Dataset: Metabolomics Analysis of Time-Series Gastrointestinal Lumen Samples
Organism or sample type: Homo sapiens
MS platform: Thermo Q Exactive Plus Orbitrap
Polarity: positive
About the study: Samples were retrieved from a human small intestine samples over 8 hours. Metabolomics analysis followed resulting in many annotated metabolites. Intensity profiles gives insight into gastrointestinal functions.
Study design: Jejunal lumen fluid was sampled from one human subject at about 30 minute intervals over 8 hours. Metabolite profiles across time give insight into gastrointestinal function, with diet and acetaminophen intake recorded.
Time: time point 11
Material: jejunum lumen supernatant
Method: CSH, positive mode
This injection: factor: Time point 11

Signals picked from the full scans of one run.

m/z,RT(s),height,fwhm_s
515.3231,45,2.8e5,2
367.3335,45,2.8e5,1
381.3128,45,2.7e5,1
522.2844,45,2.5e5,1
346.2602,45,2.4e5,2
436.3078,45,2.3e5,2
510.3809,45,2.0e5,2
323.2228,45,1.9e5,2
400.3075,45,1.9e5,2
307.2280,45,1.8e5,3
219.1752,45,1.8e5,3
196.1798,45,1.6e5,22
385.3444,45,1.6e5,1
362.2697,45,1.5e5,3
186.1859,45,1.4e5,2
359.3275,45,1.3e5,2
380.2809,45,1.2e5,1
325.2385,45,1.2e5,1
376.3072,46,7.1e5,1
298.2752,46,6.4e5,2
316.2860,46,4.3e5,2
280.2646,46,4.0e5,2
350.2555,46,2.8e5,4
343.3332,46,2.6e5,2
187.0624,46,2.5e5,32
302.1417,46,2.1e5,2
196.1599,46,1.4e5,22
141.1392,46,1.3e5,55
139.1235,47,4.6e5,5
288.9232,47,3.9e5,15
220.9353,47,3.0e5,15
125.9867,47,2.5e5,31
226.9521,47,2.0e5,15
180.1602,47,1.2e5,21
214.0319,48,4.4e5,10
198.1774,48,2.4e5,10
356.9108,48,1.5e5,15
278.8944,48,1.7e5,15
306.2805,49,3.3e5,3
242.1218,49,1.8e5,26
166.0982,49,1.1e5,23
167.0135,50,1.2e5,16
146.9810,50,1.6e5,26
413.3108,50,1.4e5,3
135.1021,51,6.1e5,7
214.1471,51,4.5e5,6
214.0714,51,2.0e5,6
353.2702,52,5.2e5,4
214.0306,52,3.8e5,3
360.3125,52,2.2e5,4
332.2809,52,1.3e5,3
214.0747,52,3.1e5,14
142.0044,52,2.5e5,13
438.3233,52,1.7e5,4
198.1784,52,1.7e5,5
542.3269,52,1.6e5,4
416.3177,53,3.5e5,3
347.2206,53,1.4e5,6
298.2753,53,3.5e5,5
434.3283,53,2.2e5,3
371.3282,53,1.5e5,3
412.3438,53,1.3e5,5
372.1373,54,1.3e5,3
270.3167,55,1.8e5,4
327.0794,55,1.5e5,3
214.0340,55,5.1e5,7
396.3123,56,6.3e5,5
540.3082,56,4.0e5,3
414.3229,56,2.3e5,6
306.2439,56,2.3e5,4
858.4730,56,1.7e5,6
289.2173,56,1.4e5,6
135.1021,56,5.5e5,3
308.2313,56,1.3e5,6
476.2791,56,2.1e5,4
196.1621,56,1.4e5,21
448.3287,57,2.4e5,4
356.2808,57,1.8e5,4
670.4038,57,1.2e5,6
324.2370,58,1.8e5,4
509.2895,58,4.2e5,5
491.2790,58,1.9e5,4
219.1962,58,1.9e5,4
802.4020,58,1.7e5,4
236.2228,58,1.6e5,4
135.1021,59,6.2e5,10
214.0311,60,4.1e5,5
316.2859,60,2.0e5,8
573.3064,60,1.9e5,5
139.1235,61,5.3e5,27
200.2017,61,3.8e5,4
384.3125,61,2.2e5,5
555.2952,61,1.7e5,3
408.3965,62,3.7e5,6
446.3286,62,1.6e5,5
307.2281,62,6.2e5,6
315.1969,62,3.7e5,3
423.3791,62,3.4e5,5
423.3314,62,3.0e5,5
308.2959,62,2.7e5,5
516.3085,62,2.4e5,6
727.3717,62,2.0e5,6
360.2547,62,1.2e5,2
590.3241,62,1.2e5,3
512.3373,63,2.8e5,2
341.2337,63,1.6e5,5
241.2284,63,1.5e5,6
447.3487,63,1.4e5,19
369.3492,63,1.2e5,2
490.3546,63,3.3e5,3
392.2895,63,1.7e5,17
534.3648,63,1.6e5,3
281.2488,63,1.2e5,3
717.3481,63,8.2e5,9
500.3320,63,5.9e5,4
214.0345,63,5.4e5,7
386.3278,63,4.5e5,4
175.3403,63,4.3e5,6
238.2539,63,3.8e5,4
174.3524,63,3.6e5,4
681.3986,63,3.6e5,3
480.3549,63,3.5e5,4
698.8686,63,3.0e5,4
175.3452,63,2.8e5,6
334.2753,63,2.5e5,3
766.4992,63,2.2e5,4
764.3484,63,2.2e5,6
698.3683,63,2.0e5,4
780.5126,63,1.9e5,4
175.5913,63,1.8e5,6
214.0810,64,8.4e5,12
1374.8055,64,8.2e5,3
214.1022,64,6.9e5,46
358.2963,64,4.1e5,4
214.0748,64,3.5e5,28
198.1775,64,2.6e5,24
696.0872,64,2.4e5,3
785.3282,64,2.2e5,10
388.2132,64,2.2e5,4
250.2539,64,1.6e5,4
800.5919,64,5.0e5,3
267.1733,64,3.0e5,4
491.3266,64,3.0e5,3
1037.5598,64,2.0e5,4
174.1065,65,7.0e5,4
723.4289,65,3.2e5,4
1215.6916,65,2.7e5,3
174.3572,65,2.5e5,4
696.7586,65,2.3e5,1
566.3244,65,2.0e5,4
1038.5618,65,2.0e5,4
163.0759,65,2.0e5,3
559.3610,65,1.9e5,3
214.1093,65,1.9e5,2
722.4153,65,1.7e5,4
425.2920,65,1.3e5,4
130.3339,65,1.2e5,3
367.3333,65,6.4e5,3
236.1685,65,5.9e5,6
763.3462,65,5.4e5,7
130.0829,65,4.7e5,3
130.0860,65,3.1e5,3
184.0746,65,2.2e5,2
280.2647,65,1.8e5,11
710.4356,65,1.7e5,4
461.3502,65,1.6e5,3
416.3385,65,1.5e5,3
142.9968,66,2.2e5,28
258.0986,66,1.7e5,32
397.3159,66,1.4e5,5
548.3453,66,8.0e5,4
640.3482,66,7.8e5,4
135.1021,66,4.8e5,2
131.1628,66,1.8e5,3
1220.7089,66,4.2e5,3
769.3629,66,3.2e5,10
478.2949,67,4.9e5,4
188.0553,67,1.7e5,5
330.2207,67,1.3e5,3
285.1627,67,1.3e5,2
279.2331,68,3.3e5,4
288.9233,68,1.9e5,3
335.1269,68,1.8e5,2
220.9352,68,1.7e5,3
343.3334,68,1.2e5,5
313.1447,68,5.9e5,3
300.2910,69,7.2e5,4
436.3436,69,2.0e5,5
504.3080,69,1.8e5,3
328.2859,69,7.5e5,4
135.1021,69,6.5e5,3
214.0300,69,3.8e5,7
507.2717,69,3.1e5,3
449.2681,69,2.0e5,4
214.1097,70,1.8e5,10
374.3276,70,1.6e5,2
570.3579,70,5.6e5,3
313.2749,70,3.6e5,4
242.2851,70,2.9e5,3
508.3422,70,2.4e5,2
